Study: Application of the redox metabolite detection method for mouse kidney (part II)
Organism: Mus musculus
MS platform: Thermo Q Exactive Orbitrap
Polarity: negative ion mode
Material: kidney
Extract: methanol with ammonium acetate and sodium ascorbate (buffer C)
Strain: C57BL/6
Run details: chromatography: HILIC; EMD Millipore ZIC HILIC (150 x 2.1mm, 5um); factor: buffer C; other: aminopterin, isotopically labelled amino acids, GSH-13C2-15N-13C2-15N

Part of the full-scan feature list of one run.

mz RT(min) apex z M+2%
472.057 8.89 1.2e5 - -
318.131 8.89 1.0e5 - -
350.019 8.89 1.0e5 - -
346.561 8.91 1.4e5 - -
174.998 8.91 4.9e5 - -
175.048 8.91 3.6e5 - -
383.551 8.91 2.0e5 - -
318.121 8.91 1.9e5 - -
292.013 8.91 1.8e5 - -
324.058 8.91 1.7e5 - -
346.127 8.91 1.7e5 - -
229.084 8.91 1.6e5 - -
317.120 8.91 1.4e5 - -
250.145 8.91 1.2e5 - -
401.070 8.91 1.2e5 - -
448.123 8.93 4.2e5 - -
485.184 8.93 3.7e5 - -
551.131 8.93 3.0e5 - -
235.170 8.93 2.5e5 - -
256.237 8.93 2.2e5 - -
255.364 8.93 2.1e5 - -
345.144 8.93 1.9e5 - -
488.072 8.93 1.7e5 - -
644.270 8.95 1.2e5 - -
328.117 8.96 5.6e5 - -
610.168 8.96 5.1e5 - -
201.021 8.96 4.5e5 - -
386.066 8.96 4.0e5 - -
302.101 8.96 3.9e5 - -
278.999 8.96 3.5e5 - -
296.033 8.96 2.4e5 - -
468.088 8.96 2.1e5 - -
402.069 8.98 1.1e5 - -
436.159 8.98 6.6e5 1 -
388.169 8.98 6.0e5 - -
316.117 8.98 5.7e5 - -
442.125 8.98 4.9e5 1 -
131.035 8.98 4.7e5 - -
690.237 8.98 4.5e5 - -
866.271 8.98 4.1e5 - -
